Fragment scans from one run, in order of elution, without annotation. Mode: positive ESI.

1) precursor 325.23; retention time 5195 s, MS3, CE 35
strong (>30%): 307.2618
medium (5-30%): 247.1970 289.0744 170.8750 297.2547 120.7092
weak (<5%): 163.3899 145.0339 130.7978 166.1198

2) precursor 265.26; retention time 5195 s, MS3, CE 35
strong (>30%): 247.2572
medium (5-30%): 229.1448 149.3006 173.1502 169.0929

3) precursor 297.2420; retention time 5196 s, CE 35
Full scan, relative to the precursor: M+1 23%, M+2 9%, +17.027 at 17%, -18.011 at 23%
strong (>30%): 279.1694
medium (5-30%): 239.2195 196.9865
weak (<5%): 225.0785 183.0938 251.2963 221.1660 210.9926 254.9817

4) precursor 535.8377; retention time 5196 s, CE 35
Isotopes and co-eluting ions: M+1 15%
strong (>30%): 518.5997 517.6655 475.9839 494.0541 364.0886 295.3257
medium (5-30%): 495.2549 335.2230 395.0200 376.4338

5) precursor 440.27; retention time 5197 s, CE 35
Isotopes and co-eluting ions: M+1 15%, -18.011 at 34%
strong (>30%): 422.2569
medium (5-30%): 366.6588 393.3863 405.1516 353.3057 207.1990 161.1567 423.3275 421.0913 256.1680

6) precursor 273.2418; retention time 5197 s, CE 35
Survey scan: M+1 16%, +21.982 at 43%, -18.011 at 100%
strong (>30%): 255.1494 256.3066 264.1940
medium (5-30%): 237.0143 144.9159 203.0999 227.1405 231.0562 245.2620

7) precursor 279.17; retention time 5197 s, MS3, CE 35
strong (>30%): 261.3038 203.2441 243.2440 221.2055 183.0443 135.1062
medium (5-30%): 95.0203 121.0895 168.9794 161.0897

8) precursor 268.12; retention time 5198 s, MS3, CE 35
strong (>30%): 212.1109
medium (5-30%): 252.0893

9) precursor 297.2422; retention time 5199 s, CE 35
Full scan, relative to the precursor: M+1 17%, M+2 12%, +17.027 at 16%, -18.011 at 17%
strong (>30%): 279.2789
medium (5-30%): 239.1986 197.0665 261.2917
weak (<5%): 211.2064 183.0373 251.1825 255.2649 237.1804 221.0584

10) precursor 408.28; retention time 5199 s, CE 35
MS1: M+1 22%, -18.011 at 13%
strong (>30%): 390.2829 373.2898 174.9721 301.3718 135.1646 165.1080 221.0400
medium (5-30%): 145.0463 343.2129 212.9266

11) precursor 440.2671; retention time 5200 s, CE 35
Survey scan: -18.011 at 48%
strong (>30%): 422.2410 423.3363
medium (5-30%): 399.2278 388.4742 404.9497 430.9939 217.0764 295.0870 275.3062 272.0659

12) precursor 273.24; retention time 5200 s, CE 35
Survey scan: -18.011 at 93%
strong (>30%): 255.0866
medium (5-30%): 263.7441 216.9641 227.2376 132.8671 256.3185 224.0468 183.0573 197.0359
weak (<5%): 161.0543

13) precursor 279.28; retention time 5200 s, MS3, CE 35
strong (>30%): 261.2599 243.2538
medium (5-30%): 237.0152 165.3094 121.0388 123.0169 233.1741 181.1135 203.2502 179.1837

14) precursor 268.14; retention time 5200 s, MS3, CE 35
strong (>30%): 212.1526
medium (5-30%): 252.2179

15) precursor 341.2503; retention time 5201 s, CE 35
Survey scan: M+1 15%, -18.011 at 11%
strong (>30%): 323.3675
medium (5-30%): 247.2212
weak (<5%): 187.1201 169.1052 143.1248

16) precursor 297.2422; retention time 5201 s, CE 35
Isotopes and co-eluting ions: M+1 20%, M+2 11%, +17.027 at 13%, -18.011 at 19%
strong (>30%): 279.2026
medium (5-30%): 239.2353
weak (<5%): 197.0211 211.0519 243.2054 221.2391 255.1429 261.1670 123.0841 237.2105

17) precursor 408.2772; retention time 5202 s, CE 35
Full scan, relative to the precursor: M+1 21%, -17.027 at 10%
strong (>30%): 390.0201 265.2680 390.8307 323.3331 358.9502
medium (5-30%): 318.9825 355.1950 216.9358 399.9390 280.8628

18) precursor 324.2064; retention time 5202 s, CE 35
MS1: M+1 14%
strong (>30%): 268.1527
weak (<5%): 212.1532

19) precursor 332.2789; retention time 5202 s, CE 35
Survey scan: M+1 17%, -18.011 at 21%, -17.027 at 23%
strong (>30%): 315.2357 297.0601 301.2022 279.2062 201.2241 225.0150
medium (5-30%): 109.0936 296.2631 253.1109 260.9460

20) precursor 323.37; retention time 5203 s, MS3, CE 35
strong (>30%): 305.3245 182.9934
medium (5-30%): 287.1457 169.1170 197.1197 295.2501 277.3223 247.3809 124.9189 210.9987

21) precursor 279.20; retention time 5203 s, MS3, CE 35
strong (>30%): 221.2019 203.2189 261.2830 133.0899 243.2227 147.1256 175.1616 189.0429 237.1805
medium (5-30%): 197.2463

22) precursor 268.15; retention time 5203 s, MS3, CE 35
strong (>30%): 212.0338
medium (5-30%): 252.2263

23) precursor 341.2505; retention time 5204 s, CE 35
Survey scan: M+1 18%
strong (>30%): 323.2982
medium (5-30%): 247.2744
weak (<5%): 135.0469 217.2553 305.1692 187.1139 245.1214 173.0035

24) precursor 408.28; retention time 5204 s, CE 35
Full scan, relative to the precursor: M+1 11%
strong (>30%): 390.2171 391.1625 373.1570 355.0682
medium (5-30%): 326.8841 229.2350 359.4350 196.9795 189.1431 319.0888

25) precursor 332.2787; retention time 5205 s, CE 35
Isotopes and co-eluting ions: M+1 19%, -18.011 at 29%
strong (>30%): 315.1363 279.2958 297.2648 313.9865
medium (5-30%): 137.1193 300.8447 213.0405 184.9029 183.1107 282.9619

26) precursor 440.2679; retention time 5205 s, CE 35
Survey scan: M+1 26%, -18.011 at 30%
strong (>30%): 423.1357 404.6802 421.8548 386.9804
medium (5-30%): 205.0664 391.6546 181.2235 384.1475 353.3431 243.2718

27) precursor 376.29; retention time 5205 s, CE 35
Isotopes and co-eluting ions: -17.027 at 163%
strong (>30%): 341.3795 358.8431
medium (5-30%): 309.1745 352.3768 298.6895 357.7431 233.1144 335.2623 238.9584 247.2444

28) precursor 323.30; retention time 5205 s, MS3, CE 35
strong (>30%): 305.3470 183.0975 168.9678
medium (5-30%): 247.1680 295.3539 287.3375 245.1508 197.2124 157.0236 225.0401

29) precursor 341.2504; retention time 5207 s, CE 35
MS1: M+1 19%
strong (>30%): 323.3689
medium (5-30%): 247.2239
weak (<5%): 299.1550 305.3369 295.2682 183.0782

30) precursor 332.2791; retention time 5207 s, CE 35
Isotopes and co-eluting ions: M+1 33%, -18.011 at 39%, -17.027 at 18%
strong (>30%): 313.9773 315.1159 300.9559
medium (5-30%): 183.0814 227.0572 296.2897 149.1571 270.1320 268.1429 258.1425

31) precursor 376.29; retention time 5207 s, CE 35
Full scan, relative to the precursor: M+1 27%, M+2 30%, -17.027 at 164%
strong (>30%): 309.2376 359.4156 334.3290 229.1789 334.9604 313.6673 357.2096 331.0866
medium (5-30%): 122.8998

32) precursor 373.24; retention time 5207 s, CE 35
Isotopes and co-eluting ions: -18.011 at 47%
strong (>30%): 355.3023
medium (5-30%): 281.3365 279.0868 354.6581 265.0807 243.1100 337.3064 310.8728 339.0851 259.1880

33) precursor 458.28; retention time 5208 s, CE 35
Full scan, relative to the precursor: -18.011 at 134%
strong (>30%): 440.2369 439.1881
medium (5-30%): 423.1093 441.1604 189.1631 255.2612 449.8029 409.2100 331.2129 417.1218

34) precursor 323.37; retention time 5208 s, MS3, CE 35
strong (>30%): 305.2061 183.0949 197.0717
medium (5-30%): 168.9287 161.2215 247.3677 307.2320 287.2613 295.4659 171.1079

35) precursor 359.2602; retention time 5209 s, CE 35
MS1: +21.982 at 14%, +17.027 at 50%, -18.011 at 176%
strong (>30%): 341.3304 251.2863
medium (5-30%): 323.3037 247.2439 309.9413 296.2207 315.2178
weak (<5%): 271.0571 342.2874 233.2232

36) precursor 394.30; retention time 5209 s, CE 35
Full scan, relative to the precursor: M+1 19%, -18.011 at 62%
strong (>30%): 376.3298 377.2583
medium (5-30%): 341.2384 344.9144 217.1182 320.1395 184.0296 228.9826 237.1196 331.1599

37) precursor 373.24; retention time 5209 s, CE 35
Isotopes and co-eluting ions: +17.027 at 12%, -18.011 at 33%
strong (>30%): 355.2452
medium (5-30%): 279.3153 281.2167 337.3129 265.1185 324.0457
weak (<5%): 327.2556 335.0872 356.4273 351.0124

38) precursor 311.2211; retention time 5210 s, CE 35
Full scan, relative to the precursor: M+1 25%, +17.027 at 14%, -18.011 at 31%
strong (>30%): 293.2082
medium (5-30%): 275.1806
weak (<5%): 253.0992 265.0146 210.9705 251.3139 182.9902 283.2855 239.2060 293.9884

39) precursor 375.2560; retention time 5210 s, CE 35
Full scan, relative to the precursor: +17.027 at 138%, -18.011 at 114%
strong (>30%): 341.2384 327.0612 359.3976 357.9461 248.2033 348.1285 224.0633 172.9650
medium (5-30%): 305.0551 125.1594

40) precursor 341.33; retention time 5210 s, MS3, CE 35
strong (>30%): 233.0339 323.2609 135.1901 160.9506 122.8008 237.0980 241.1974
medium (5-30%): 159.0870 251.1957 201.1897

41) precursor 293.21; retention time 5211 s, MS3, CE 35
strong (>30%): 275.1808 235.3170
medium (5-30%): 159.0634 95.1136 155.1088 123.1576 108.2237 166.6958 249.4285 165.0177

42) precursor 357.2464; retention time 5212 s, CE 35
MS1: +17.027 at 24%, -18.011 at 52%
strong (>30%): 341.3356
medium (5-30%): 251.2049 265.1596
weak (<5%): 323.1734 233.2647

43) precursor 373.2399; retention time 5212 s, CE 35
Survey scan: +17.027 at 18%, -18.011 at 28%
strong (>30%): 355.3194
medium (5-30%): 281.2069 273.3181 337.3099 172.9872 279.2522 265.3198 311.3607 257.3044 203.0576

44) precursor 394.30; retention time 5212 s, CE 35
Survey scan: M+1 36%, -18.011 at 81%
strong (>30%): 376.3225 341.3361 353.1819 262.9891 349.3180
medium (5-30%): 358.1538 299.1030 377.7115 385.8945 160.8026

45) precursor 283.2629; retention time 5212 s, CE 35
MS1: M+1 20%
strong (>30%): 265.1539
medium (5-30%): 247.1987 224.9781 207.1637 223.2668 169.0217 239.2259 135.1501 95.0907 151.1358

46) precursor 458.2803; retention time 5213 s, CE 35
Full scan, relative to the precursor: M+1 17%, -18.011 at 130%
strong (>30%): 389.4444 440.1773 441.2737 373.2285 370.2964
medium (5-30%): 426.0471 433.7243 396.3841 207.1652 211.0381

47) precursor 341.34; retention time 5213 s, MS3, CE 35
strong (>30%): 323.2746 251.3283 247.2743
medium (5-30%): 233.0551 187.0845 136.9473 149.1411 243.2047 287.4076 225.2358

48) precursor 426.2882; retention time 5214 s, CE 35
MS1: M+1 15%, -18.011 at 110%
strong (>30%): 408.1141
medium (5-30%): 357.3055 325.9948 281.2868 398.4615 327.2266 339.7546 408.9294 239.2609 385.1843

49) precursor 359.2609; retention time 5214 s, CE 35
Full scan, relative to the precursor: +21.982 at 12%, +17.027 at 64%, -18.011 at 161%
strong (>30%): 341.2270
medium (5-30%): 251.2456 265.2693 323.3416
weak (<5%): 315.3443 186.9301 238.9019

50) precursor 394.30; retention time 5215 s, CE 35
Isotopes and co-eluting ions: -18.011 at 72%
strong (>30%): 352.1485 327.2754 183.0956 253.1572 341.1948 121.0253 295.1324 344.8899 377.3682 323.2081

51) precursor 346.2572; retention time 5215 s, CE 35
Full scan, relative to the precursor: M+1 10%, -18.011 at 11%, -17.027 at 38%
strong (>30%): 328.2249 329.0338 279.3061 310.1990 315.0081
medium (5-30%): 293.3506 310.9435 269.2377 297.0504 257.2618

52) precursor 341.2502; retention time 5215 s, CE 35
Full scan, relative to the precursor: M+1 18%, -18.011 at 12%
strong (>30%): 325.2923
weak (<5%): 174.8522 307.2442 293.9684 301.2386 249.1054 247.2668 315.1846

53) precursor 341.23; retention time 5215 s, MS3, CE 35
strong (>30%): 323.1883 251.3274
medium (5-30%): 233.1912 187.0035 247.1425 305.4255 146.9323 106.9118 121.2623 173.1781

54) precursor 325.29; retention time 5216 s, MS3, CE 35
strong (>30%): 307.3723
medium (5-30%): 184.7733 247.2269 135.1910 123.0407 207.1786 170.9986 169.0108 208.1432 249.4274

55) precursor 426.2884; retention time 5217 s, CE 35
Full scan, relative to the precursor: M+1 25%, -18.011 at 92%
strong (>30%): 408.0943 409.2528
medium (5-30%): 390.1195 381.0149 357.2065 411.4003 390.8913 252.9453 216.1772 281.1728

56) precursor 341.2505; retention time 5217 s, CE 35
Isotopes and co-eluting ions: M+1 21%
strong (>30%): 325.2507
medium (5-30%): 249.2545
weak (<5%): 307.2946 247.2310

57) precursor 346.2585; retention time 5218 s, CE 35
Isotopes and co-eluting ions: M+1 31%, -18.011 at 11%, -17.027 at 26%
strong (>30%): 328.2831 279.2602 310.2146
medium (5-30%): 314.9357 253.2419 329.2852 275.1552 180.8046 209.1136 195.2307

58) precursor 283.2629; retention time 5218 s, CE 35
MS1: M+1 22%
strong (>30%): 265.2501 247.1888
medium (5-30%): 177.1021 225.0886 149.0879 199.0217 100.9694
weak (<5%): 183.0183 165.0375 163.0538

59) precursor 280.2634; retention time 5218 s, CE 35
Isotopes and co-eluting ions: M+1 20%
strong (>30%): 263.2327 245.1363
medium (5-30%): 249.0712 262.2560
weak (<5%): 120.8902 111.0657 178.8770 167.0386 245.8721 118.8904

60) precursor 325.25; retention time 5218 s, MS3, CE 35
strong (>30%): 307.2542
medium (5-30%): 247.2832 185.0178 190.8324 271.3296 150.7316 278.9946 130.7796 307.8615 149.0654

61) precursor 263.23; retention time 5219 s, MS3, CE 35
strong (>30%): 245.3128
medium (5-30%): 134.9419 163.0590 160.9492 147.0762
weak (<5%): 96.9970 121.1177 81.0135 202.8905 149.2960

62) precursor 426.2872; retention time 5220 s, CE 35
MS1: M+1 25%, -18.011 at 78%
strong (>30%): 408.3166
medium (5-30%): 409.4155 339.2404 398.0298 355.4354 299.2137 385.3211 336.3546 159.0599 337.1237

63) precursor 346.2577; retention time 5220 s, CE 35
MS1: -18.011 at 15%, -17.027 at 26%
strong (>30%): 279.3032 310.9638
medium (5-30%): 155.1096 227.0473 275.1425 177.1562 190.1466 204.2008 329.2365 182.9854

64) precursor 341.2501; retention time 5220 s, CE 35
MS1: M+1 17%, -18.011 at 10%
strong (>30%): 325.3015
medium (5-30%): 146.8926
weak (<5%): 298.1602 155.1221 315.2130 109.0388

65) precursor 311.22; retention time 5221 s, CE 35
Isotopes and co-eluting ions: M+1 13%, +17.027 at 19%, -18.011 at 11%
strong (>30%): 293.2337
medium (5-30%): 275.1955 253.0694
weak (<5%): 211.2493 196.9483 109.0311 205.1299

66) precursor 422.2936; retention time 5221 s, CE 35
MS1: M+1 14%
strong (>30%): 404.1743 265.2756 355.2738
medium (5-30%): 337.3144 390.3842 255.2684 321.2391 372.9337 309.1736 404.9572

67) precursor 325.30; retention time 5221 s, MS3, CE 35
strong (>30%): 307.2341
medium (5-30%): 168.9971 247.2318 283.3739
weak (<5%): 225.0849 271.1259 227.0598 170.1391 195.0356 289.0516

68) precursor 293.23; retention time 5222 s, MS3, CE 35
strong (>30%): 275.2014
medium (5-30%): 235.2271 175.1603 209.2840 122.9812 232.1071 195.2743 139.0418 197.1548 152.8987

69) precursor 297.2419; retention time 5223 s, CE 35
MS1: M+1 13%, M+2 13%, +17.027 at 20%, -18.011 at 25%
strong (>30%): 279.2751
medium (5-30%): 239.1804
weak (<5%): 196.9403 261.1582 237.2863 251.2492 221.0920 243.2435 183.0884 225.0751

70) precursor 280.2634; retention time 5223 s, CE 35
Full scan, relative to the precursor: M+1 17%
strong (>30%): 245.1620 262.7829
medium (5-30%): 249.2145 165.1747 184.0869 204.9646 244.2517 149.1267 252.7322 193.0289

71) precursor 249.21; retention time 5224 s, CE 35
strong (>30%): 172.8654
medium (5-30%): 231.0673 174.9189 193.0905
weak (<5%): 190.9999 116.9667 187.1971 179.0773 100.9190 132.9460

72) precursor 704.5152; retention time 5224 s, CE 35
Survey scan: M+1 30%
strong (>30%): 687.3658 669.4465
medium (5-30%): 272.8168 681.7686 658.2504 686.0379 429.2877 475.2010 588.4937
weak (<5%): 547.5262

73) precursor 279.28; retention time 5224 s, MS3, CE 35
strong (>30%): 221.1690 261.2901 243.1949 203.2108 237.1823
medium (5-30%): 169.1404 175.1904 123.1432 135.1117 162.8911

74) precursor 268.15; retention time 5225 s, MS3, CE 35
strong (>30%): 212.0866
medium (5-30%): 252.2229

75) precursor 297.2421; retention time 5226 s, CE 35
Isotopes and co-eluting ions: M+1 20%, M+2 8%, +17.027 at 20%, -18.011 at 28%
strong (>30%): 279.1869
medium (5-30%): 239.1156
weak (<5%): 197.0059 243.2981 221.1422 225.1504 211.0122 138.9038 251.1553 203.1254

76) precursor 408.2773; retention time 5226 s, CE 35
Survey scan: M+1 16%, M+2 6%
strong (>30%): 390.4362
medium (5-30%): 363.2529 265.2665 391.2818 359.2748 379.3402 372.1688 185.0797 261.2664 200.9657

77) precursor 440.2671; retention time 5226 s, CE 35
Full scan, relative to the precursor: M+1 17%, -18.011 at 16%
strong (>30%): 422.2484 353.3209 421.4742 423.3524 250.1706 391.1949 328.3135
medium (5-30%): 341.2905 277.1119 430.7802

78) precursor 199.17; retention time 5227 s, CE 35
strong (>30%): 181.0832
medium (5-30%): 163.1478
weak (<5%): 115.0992

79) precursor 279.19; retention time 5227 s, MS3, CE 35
strong (>30%): 261.2580 243.2435 221.2742 183.0220
medium (5-30%): 121.0626 203.1418 161.0495 147.0598 169.0887 135.2576

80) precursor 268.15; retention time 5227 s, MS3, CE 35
strong (>30%): 212.1075
medium (5-30%): 252.1844

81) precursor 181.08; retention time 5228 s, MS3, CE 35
strong (>30%): 163.0834
medium (5-30%): 136.9733
weak (<5%): 97.2189 130.4200 111.2030

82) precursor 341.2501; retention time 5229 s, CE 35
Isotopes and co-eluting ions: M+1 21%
strong (>30%): 323.2703
weak (<5%): 247.1992 305.2674 299.2593 295.2531 186.9979 135.0961

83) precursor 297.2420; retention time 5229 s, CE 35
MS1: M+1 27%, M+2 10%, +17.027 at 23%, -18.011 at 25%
strong (>30%): 279.2676
medium (5-30%): 239.2343
weak (<5%): 197.1066 237.2181 221.1614 251.1754 243.3083 183.0925 233.1769 261.3097

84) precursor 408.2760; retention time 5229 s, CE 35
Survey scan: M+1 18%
strong (>30%): 390.3810 391.2870 373.1494 341.1577 265.1706 355.2763 376.7619 169.1348 359.1265
medium (5-30%): 182.9758

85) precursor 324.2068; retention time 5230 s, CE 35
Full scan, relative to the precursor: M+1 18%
strong (>30%): 268.2192
weak (<5%): 212.1665

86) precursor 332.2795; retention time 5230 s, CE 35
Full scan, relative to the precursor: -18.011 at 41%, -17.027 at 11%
strong (>30%): 279.3479 315.0643 314.2354
medium (5-30%): 288.0518 254.2665 287.0610 182.9288 133.0757 221.1030 211.1957

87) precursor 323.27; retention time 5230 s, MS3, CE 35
strong (>30%): 305.2521
medium (5-30%): 197.1129 183.0260 247.2581 245.1386 169.1673 287.3488 235.3271 181.1396 295.3456

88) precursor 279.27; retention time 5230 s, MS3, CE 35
strong (>30%): 261.2392 221.1243 169.1052 237.1429 243.2648
medium (5-30%): 189.0689 203.2129 155.0539 183.0121 177.1896

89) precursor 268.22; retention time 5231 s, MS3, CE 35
strong (>30%): 212.0571
weak (<5%): 252.1763

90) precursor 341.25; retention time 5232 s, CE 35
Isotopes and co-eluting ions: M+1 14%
strong (>30%): 323.2643
medium (5-30%): 247.2960
weak (<5%): 135.0846 187.0780 156.9843 211.1215 305.2495 299.2790

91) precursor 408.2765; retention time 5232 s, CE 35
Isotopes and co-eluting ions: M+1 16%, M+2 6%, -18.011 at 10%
strong (>30%): 390.3773 359.4238
medium (5-30%): 391.1451 373.1093 364.9483 341.0854 265.2389 355.3838 337.3457 139.1311

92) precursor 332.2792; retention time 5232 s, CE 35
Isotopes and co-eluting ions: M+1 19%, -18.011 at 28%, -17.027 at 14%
strong (>30%): 314.1957 315.1765 279.2012
medium (5-30%): 296.9189 217.0974 269.1335 242.2392 283.2896 265.1726 169.1131

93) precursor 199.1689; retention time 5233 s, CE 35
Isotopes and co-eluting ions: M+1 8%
strong (>30%): 181.1163
medium (5-30%): 163.1478
weak (<5%): 143.0396 129.0104

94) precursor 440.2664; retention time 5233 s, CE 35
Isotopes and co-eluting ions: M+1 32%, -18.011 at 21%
strong (>30%): 421.9331
medium (5-30%): 298.9069 404.7969 353.9150 258.9361 409.1211 391.2571 400.0078 423.1879 387.1201

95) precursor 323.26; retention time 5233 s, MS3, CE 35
strong (>30%): 305.3093
medium (5-30%): 197.0258 265.3274 169.0329 287.2880 279.5437 189.0282 155.0697 192.9635 157.0656

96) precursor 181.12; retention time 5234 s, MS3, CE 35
strong (>30%): 163.0911
medium (5-30%): 106.9418 109.0159 135.2159 111.0238 80.9187 121.1227 122.9737
weak (<5%): 151.8623 73.0684

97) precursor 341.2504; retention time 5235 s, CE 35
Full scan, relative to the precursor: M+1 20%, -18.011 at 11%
strong (>30%): 323.3585
medium (5-30%): 247.2960 305.2602
weak (<5%): 299.2890 135.0215 187.0240 120.9682

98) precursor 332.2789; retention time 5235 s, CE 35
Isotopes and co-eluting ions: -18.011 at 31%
strong (>30%): 279.3455 209.2003 314.1113 315.0075
medium (5-30%): 300.9447 190.0665 276.1855 261.1752 283.0846 182.9260

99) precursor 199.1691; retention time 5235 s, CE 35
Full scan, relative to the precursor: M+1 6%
strong (>30%): 181.1147
medium (5-30%): 163.1367
weak (<5%): 143.0899 129.0193

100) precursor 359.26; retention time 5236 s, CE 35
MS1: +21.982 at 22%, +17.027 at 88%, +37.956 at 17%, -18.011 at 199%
strong (>30%): 341.2599
medium (5-30%): 251.2491 265.2948
weak (<5%): 323.2461 315.2648

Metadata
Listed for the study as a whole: food metagenome, blank sample
Acquired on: LTQ-FT (Thermo Fisher Scientific)
Sample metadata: food: Yogurt; organism: food metagenome
Study: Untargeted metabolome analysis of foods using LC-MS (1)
